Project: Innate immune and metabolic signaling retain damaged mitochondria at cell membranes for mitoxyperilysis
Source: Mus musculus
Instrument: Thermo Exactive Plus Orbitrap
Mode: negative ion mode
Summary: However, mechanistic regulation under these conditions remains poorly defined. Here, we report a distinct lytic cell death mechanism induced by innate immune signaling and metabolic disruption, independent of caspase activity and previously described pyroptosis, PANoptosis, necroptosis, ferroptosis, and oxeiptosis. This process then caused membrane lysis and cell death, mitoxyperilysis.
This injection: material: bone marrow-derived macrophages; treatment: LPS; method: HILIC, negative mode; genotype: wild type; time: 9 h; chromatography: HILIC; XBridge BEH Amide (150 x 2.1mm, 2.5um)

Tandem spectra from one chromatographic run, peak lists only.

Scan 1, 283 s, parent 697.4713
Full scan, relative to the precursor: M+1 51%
# m/z (Th),Abundance
283.2644,100

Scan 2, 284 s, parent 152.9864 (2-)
# m/z (Th),Abundance
76.9700,12
79.9571,32
120.9602,100
152.9865,86

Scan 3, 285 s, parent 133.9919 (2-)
# m/z (Th),Abundance
80.9650,100
133.9919,43

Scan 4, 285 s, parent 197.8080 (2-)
# m/z (Th),Abundance
57.7109,5
127.7894,5
128.5729,5
141.6633,5
156.3191,5
160.8421,39
162.8393,100
164.0229,5
165.7921,5
191.3130,5
197.8084,71
203.9532,5
211.3932,5
214.8079,5

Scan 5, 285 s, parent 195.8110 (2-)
# m/z (Th),Abundance
54.2612,5
58.9010,5
66.5315,6
79.9569,6
97.4377,6
111.2716,6
111.8510,7
112.3258,6
117.4913,6
152.9535,6
158.4416,6
160.8423,100
195.8108,56
217.7713,6

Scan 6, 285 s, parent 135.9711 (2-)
# m/z (Th),Abundance
80.9650,8
82.9608,3
82.9692,1
105.9605,3
108.0605,1
109.9421,4
135.9711,100

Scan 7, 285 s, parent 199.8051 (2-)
# m/z (Th),Abundance
63.1167,14
70.9989,15
73.7171,14
76.2408,14
88.4569,15
91.6338,25
99.9680,14
123.5811,17
162.8395,70
164.8361,37
178.4875,16
182.2832,16
186.0589,17
199.8052,100

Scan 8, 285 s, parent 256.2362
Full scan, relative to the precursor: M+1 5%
# m/z (Th),Abundance
256.2365,100

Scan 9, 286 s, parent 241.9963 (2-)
# m/z (Th),Abundance
79.9571,29
140.0037,12
185.0153,6
197.9868,14
203.9656,44
208.0078,15
218.9764,100
219.9796,9
237.0217,34
241.9965,16
252.0211,65
253.0240,7

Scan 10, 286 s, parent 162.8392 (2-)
# m/z (Th),Abundance
55.7553,59
56.7290,58
57.6546,66
58.6362,57
60.6648,66
61.5539,66
80.1633,60
80.4956,66
101.5909,70
115.4797,68
125.9002,100
132.2112,74

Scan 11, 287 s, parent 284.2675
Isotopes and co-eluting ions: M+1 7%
# m/z (Th),Abundance
284.2678,100

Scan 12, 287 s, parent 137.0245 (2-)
# m/z (Th),Abundance
79.9571,10
93.0345,100
137.0245,87

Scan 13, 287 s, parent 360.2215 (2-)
# m/z (Th),Abundance
79.9571,2
91.6339,1
106.9808,1
124.0075,1
325.1382,1
360.2219,100

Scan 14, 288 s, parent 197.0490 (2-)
# m/z (Th),Abundance
79.9571,6
94.9808,12
160.8423,23
162.8393,62
197.0491,100

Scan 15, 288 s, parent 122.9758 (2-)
# m/z (Th),Abundance
64.9697,3
79.9571,56
94.9808,49
122.9759,100

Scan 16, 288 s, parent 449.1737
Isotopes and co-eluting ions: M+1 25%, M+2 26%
# m/z (Th),Abundance
57.0339,100
61.9122,46
67.9349,54
73.9409,60
113.0423,66
131.8902,63
137.8191,63
181.0208,77
257.7856,74
281.0742,88
361.0645,78

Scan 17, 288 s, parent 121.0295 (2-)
# m/z (Th),Abundance
76.9700,3
92.0266,1
93.0343,1
102.9057,1
121.0296,100

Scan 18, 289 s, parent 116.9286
# m/z (Th),Abundance
99.9258,12
116.9287,100

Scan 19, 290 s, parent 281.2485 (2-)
# m/z (Th),Abundance
79.9570,1
96.9601,2
140.1542,1
182.1913,1
213.8480,1
229.9257,1
281.2488,100

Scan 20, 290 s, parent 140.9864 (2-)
# m/z (Th),Abundance
59.0133,10
91.6327,1
96.9601,24
120.5467,1
122.9758,2
140.9865,100

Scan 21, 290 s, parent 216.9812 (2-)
# m/z (Th),Abundance
93.0345,13
96.9600,7
131.0351,21
137.0245,100
216.9812,13

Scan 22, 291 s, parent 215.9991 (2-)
# m/z (Th),Abundance
79.9571,83
80.9650,5
82.0909,5
91.6325,9
93.0346,92
118.4726,5
130.1094,5
137.0248,7
155.9889,8
156.9967,100
158.0003,7
159.5979,5
211.0403,28
215.9995,27

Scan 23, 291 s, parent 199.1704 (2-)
# m/z (Th),Abundance
96.9601,3
162.8394,43
164.8362,40
170.9856,7
199.1706,100

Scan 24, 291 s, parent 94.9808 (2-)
# m/z (Th),Abundance
79.9571,24
94.9808,100

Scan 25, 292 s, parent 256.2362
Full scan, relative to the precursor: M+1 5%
# m/z (Th),Abundance
256.2366,100

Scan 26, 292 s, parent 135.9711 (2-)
# m/z (Th),Abundance
80.9649,6
82.9607,1
105.9605,2
109.9421,4
135.9711,100

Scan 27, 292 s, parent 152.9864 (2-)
# m/z (Th),Abundance
76.9700,15
79.9571,36
96.9601,7
120.9602,100
152.9865,86

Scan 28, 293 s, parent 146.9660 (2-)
# m/z (Th),Abundance
61.9879,100

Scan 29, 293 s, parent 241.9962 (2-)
# m/z (Th),Abundance
79.9571,29
91.6331,13
140.0035,10
197.9870,18
203.9656,33
208.0075,12
218.9765,100
237.0215,32
241.9967,17
252.0210,49

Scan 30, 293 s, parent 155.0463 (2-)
# m/z (Th),Abundance
83.0500,1
91.6333,1
94.3718,1
95.0502,1
96.9602,2
106.6741,1
111.0454,1
113.0609,5
122.9558,1
123.0200,1
137.0612,1
140.0229,13
155.0464,100
158.3362,1

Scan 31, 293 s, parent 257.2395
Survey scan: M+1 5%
# m/z (Th),Abundance
65.0782,1
87.0087,1
110.9593,1
116.8919,1
257.2394,100

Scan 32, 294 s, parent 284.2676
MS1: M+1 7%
# m/z (Th),Abundance
284.2678,100

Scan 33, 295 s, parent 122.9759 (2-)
# m/z (Th),Abundance
79.9571,43
94.9808,45
122.9759,100

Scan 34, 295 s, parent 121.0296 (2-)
# m/z (Th),Abundance
51.9975,1
65.9164,1
71.7783,1
76.9699,2
79.2279,1
89.6401,1
91.6315,1
91.6340,1
93.0344,1
98.3868,1
121.0296,100

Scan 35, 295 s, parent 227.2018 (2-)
# m/z (Th),Abundance
61.5983,1
63.8635,1
68.6622,1
91.6316,1
91.6339,1
97.0659,4
104.4365,1
116.3807,1
154.4950,1
167.0718,2
181.4405,1
183.1390,1
196.0388,1
227.2019,100

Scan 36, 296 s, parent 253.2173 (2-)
# m/z (Th),Abundance
57.9468,1
81.4268,1
85.9465,1
91.2691,2
91.6332,8
96.9601,2
100.4580,1
117.9644,2
177.8559,2
181.1394,1
184.5118,1
230.5009,2
246.9869,2
253.2174,100

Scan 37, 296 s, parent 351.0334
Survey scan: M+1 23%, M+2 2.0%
# m/z (Th),Abundance
79.9572,1
91.0715,1
93.0031,1
255.2328,4
264.7485,1
287.0711,4
308.0288,1
351.0337,100

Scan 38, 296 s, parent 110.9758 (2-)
# m/z (Th),Abundance
53.4350,1
62.8462,1
62.8613,1
67.1835,1
78.4053,1
79.9571,7
80.9650,1
95.9345,2
95.9524,1
101.9658,1
110.9758,100
115.3349,1
116.1184,1

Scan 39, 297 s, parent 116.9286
# m/z (Th),Abundance
99.9259,10
116.9287,100

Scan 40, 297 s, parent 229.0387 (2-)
# m/z (Th),Abundance
79.9571,1
91.6333,4
96.9601,31
229.0388,100

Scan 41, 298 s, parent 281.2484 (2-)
# m/z (Th),Abundance
51.9313,1
79.9571,3
81.1957,1
91.6325,2
113.4106,1
115.0247,1
158.9990,1
174.8741,1
199.8629,2
224.1308,1
275.0276,2
277.0379,2
281.2488,100
292.8366,1

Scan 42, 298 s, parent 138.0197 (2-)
# m/z (Th),Abundance
89.7475,2
93.0346,3
94.0379,15
104.5858,1
108.0218,11
111.3415,2
111.9375,7
112.3625,2
122.8516,2
124.6449,1
138.0199,100
140.6890,1
153.3527,1
157.8439,2

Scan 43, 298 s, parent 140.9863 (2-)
# m/z (Th),Abundance
57.4650,2
58.3189,2
59.0133,15
92.2423,2
96.3171,2
96.8392,2
96.9601,21
102.9326,2
110.0228,2
122.9762,2
134.4698,2
140.9865,100
152.2218,2
154.7857,2

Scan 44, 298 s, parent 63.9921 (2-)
# m/z (Th),Abundance
63.9620,2
63.9921,100

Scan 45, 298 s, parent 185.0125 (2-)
# m/z (Th),Abundance
52.4389,2
56.4472,2
63.4399,2
96.9601,34
97.9173,2
101.9828,2
108.3724,2
112.2968,2
122.9757,4
124.0137,2
133.6741,2
161.3609,2
185.0127,100
200.2377,2

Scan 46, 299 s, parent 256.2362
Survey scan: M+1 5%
# m/z (Th),Abundance
256.2365,100

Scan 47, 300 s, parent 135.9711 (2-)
# m/z (Th),Abundance
79.9571,1
80.9650,6
91.6332,1
105.9605,2
109.9422,5
135.9711,100

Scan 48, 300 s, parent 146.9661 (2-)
# m/z (Th),Abundance
61.9879,100

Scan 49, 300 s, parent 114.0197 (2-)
# m/z (Th),Abundance
50.8757,1
52.4119,1
52.9106,1
58.2615,1
86.0247,1
91.6329,1
100.3290,1
100.8514,1
105.9877,1
114.0198,100

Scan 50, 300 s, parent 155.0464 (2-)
# m/z (Th),Abundance
59.0133,2
95.0502,21
96.9601,8
100.1492,2
111.0453,8
113.0609,39
135.0007,2
137.0610,14
138.8124,2
140.0229,8
150.6678,2
155.0464,100

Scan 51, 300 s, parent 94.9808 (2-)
# m/z (Th),Abundance
79.9571,30
94.9808,100

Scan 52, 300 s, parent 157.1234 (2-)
# m/z (Th),Abundance
64.7925,1
69.2413,1
87.2217,1
97.5267,2
101.4023,1
102.3905,1
103.0138,1
108.9688,1
112.9548,1
114.9342,2
119.8082,1
157.1236,100
159.8670,1
170.6811,1

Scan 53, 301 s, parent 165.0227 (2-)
# m/z (Th),Abundance
60.2218,2
78.9857,25
79.9571,28
80.9649,8
91.6329,2
94.9809,28
121.0297,3
121.0660,30
132.0398,2
150.7672,2
152.9879,2
157.4240,2
165.0229,100
178.5592,2

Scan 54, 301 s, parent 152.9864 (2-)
# m/z (Th),Abundance
76.9700,7
79.9571,38
96.9602,7
120.9602,99
152.9865,100

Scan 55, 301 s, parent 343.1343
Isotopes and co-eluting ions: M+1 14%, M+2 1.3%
# m/z (Th),Abundance
54.0636,42
59.9795,43
99.9398,46
99.9583,39
110.0221,54
111.9208,44
112.0648,45
113.0610,100
115.8458,64
173.2085,44
201.8124,47
324.0406,50
338.9724,55

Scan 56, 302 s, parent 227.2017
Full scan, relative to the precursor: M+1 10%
# m/z (Th),Abundance
97.0658,1
227.2019,100

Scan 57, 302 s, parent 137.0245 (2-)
# m/z (Th),Abundance
79.9571,5
93.0345,100
137.0246,94

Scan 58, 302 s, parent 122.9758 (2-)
# m/z (Th),Abundance
79.9571,53
94.9808,52
122.9759,100

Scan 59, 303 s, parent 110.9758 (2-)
# m/z (Th),Abundance
58.4612,1
64.1827,1
74.9639,1
77.9983,1
79.9571,8
80.9650,1
83.0500,1
90.2634,1
95.9344,1
95.9523,1
96.8094,1
100.2091,1
108.4364,1
110.9758,100

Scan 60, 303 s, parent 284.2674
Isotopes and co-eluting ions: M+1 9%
# m/z (Th),Abundance
99.8524,1
128.1015,1
130.0301,1
265.1281,1
284.2679,100

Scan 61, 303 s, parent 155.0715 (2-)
# m/z (Th),Abundance
79.2818,5
87.6404,5
95.0503,46
96.9602,24
102.1895,6
102.7798,6
109.0659,6
111.0453,7
113.0609,100
137.0611,10
140.0229,9
152.6033,5
155.0715,94
171.9569,6

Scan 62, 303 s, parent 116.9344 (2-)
# m/z (Th),Abundance
99.9259,100

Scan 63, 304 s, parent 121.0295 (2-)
# m/z (Th),Abundance
62.2791,2
62.4383,1
73.7901,1
75.6643,1
76.6178,2
76.9700,2
92.1986,2
93.0346,2
98.3171,2
103.6968,2
106.2107,2
116.4819,1
118.7972,2
121.0296,100

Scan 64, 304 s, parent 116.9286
# m/z (Th),Abundance
73.0291,1
99.9258,11
116.9287,100

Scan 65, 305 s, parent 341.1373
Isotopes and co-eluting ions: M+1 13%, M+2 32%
# m/z (Th),Abundance
61.9878,100
96.0996,16
150.1229,18
203.9531,19
257.0027,22
267.1241,27

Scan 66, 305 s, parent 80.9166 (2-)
# m/z (Th),Abundance
80.9166,100
80.9650,1

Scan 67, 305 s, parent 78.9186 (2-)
# m/z (Th),Abundance
78.9186,100

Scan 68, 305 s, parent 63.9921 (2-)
# m/z (Th),Abundance
54.3328,1
63.9921,100

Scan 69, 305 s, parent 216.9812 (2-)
# m/z (Th),Abundance
93.0345,10
96.9601,7
131.0351,18
137.0246,100
216.9814,12

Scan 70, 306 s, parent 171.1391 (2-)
# m/z (Th),Abundance
50.7186,1
61.0083,1
79.9570,3
85.8780,1
85.9971,1
91.6336,1
104.5610,1
108.6722,1
113.8712,1
116.4125,1
158.7088,1
171.1393,100

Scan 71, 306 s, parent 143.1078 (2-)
# m/z (Th),Abundance
52.0662,1
55.4070,1
57.4302,1
58.3828,1
59.4417,1
71.1220,1
81.2727,1
98.0801,1
100.7363,2
100.9258,2
110.9342,3
130.2139,1
134.4633,1
143.1078,100

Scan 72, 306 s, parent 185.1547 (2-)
# m/z (Th),Abundance
53.9295,1
58.5317,1
60.3281,1
68.6464,1
68.9797,1
72.0424,1
85.9383,1
96.9601,5
101.8167,1
111.9434,1
142.8892,1
176.1366,1
185.1549,100
198.4454,1

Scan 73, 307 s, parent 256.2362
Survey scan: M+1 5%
# m/z (Th),Abundance
256.2365,100

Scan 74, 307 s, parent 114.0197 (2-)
# m/z (Th),Abundance
52.1136,2
52.3119,2
53.2644,2
56.2822,2
60.2645,2
62.8255,2
79.1904,2
91.6332,2
93.6452,2
95.1624,2
97.2097,2
102.6612,2
114.0197,100
116.9460,2

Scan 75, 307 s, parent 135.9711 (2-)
# m/z (Th),Abundance
80.9650,6
105.9605,2
109.9421,4
135.9711,100

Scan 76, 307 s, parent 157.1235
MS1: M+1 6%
# m/z (Th),Abundance
156.9969,2
157.1236,100

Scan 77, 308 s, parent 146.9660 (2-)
# m/z (Th),Abundance
61.9879,100

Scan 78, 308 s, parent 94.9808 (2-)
# m/z (Th),Abundance
79.9571,25
94.9808,100

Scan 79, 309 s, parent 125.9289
# m/z (Th),Abundance
50.9779,2
74.8800,2
85.1033,2
112.0221,2
125.9290,100

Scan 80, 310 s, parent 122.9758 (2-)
# m/z (Th),Abundance
79.9571,54
94.9808,48
122.9758,100

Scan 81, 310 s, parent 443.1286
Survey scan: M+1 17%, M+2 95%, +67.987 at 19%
# m/z (Th),Abundance
78.9186,100
80.9166,31

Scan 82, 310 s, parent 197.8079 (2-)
# m/z (Th),Abundance
56.3129,38
66.9482,39
76.5263,40
85.9447,48
109.2973,42
116.9089,42
120.5882,43
121.7908,41
136.1641,43
152.8212,40
162.8394,100
167.0098,40
197.8081,78
203.8823,49

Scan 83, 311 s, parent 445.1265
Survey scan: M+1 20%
# m/z (Th),Abundance
78.9186,6
80.9166,100

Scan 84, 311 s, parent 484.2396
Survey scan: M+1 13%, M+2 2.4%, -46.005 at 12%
# m/z (Th),Abundance
61.9879,100
78.9186,47
80.9166,23
255.2334,16
256.2365,34

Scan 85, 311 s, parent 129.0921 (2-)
# m/z (Th),Abundance
84.9430,39
85.0293,100
85.0658,8
101.0608,4
129.0922,62

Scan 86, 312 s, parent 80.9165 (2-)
# m/z (Th),Abundance
80.9166,100

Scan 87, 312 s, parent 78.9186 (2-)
# m/z (Th),Abundance
78.9186,100

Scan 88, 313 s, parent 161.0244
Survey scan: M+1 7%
# m/z (Th),Abundance
117.0347,27
161.0246,100

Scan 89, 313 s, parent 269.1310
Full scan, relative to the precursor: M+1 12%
# m/z (Th),Abundance
62.9636,100
72.9928,10
269.1312,41

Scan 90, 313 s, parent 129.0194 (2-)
# m/z (Th),Abundance
85.0293,100
129.0195,8

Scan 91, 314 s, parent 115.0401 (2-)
# m/z (Th),Abundance
71.0135,15
71.0499,19
87.0563,1
94.2653,1
97.9313,10
112.7484,1
115.0402,100
126.1990,1
128.9358,1
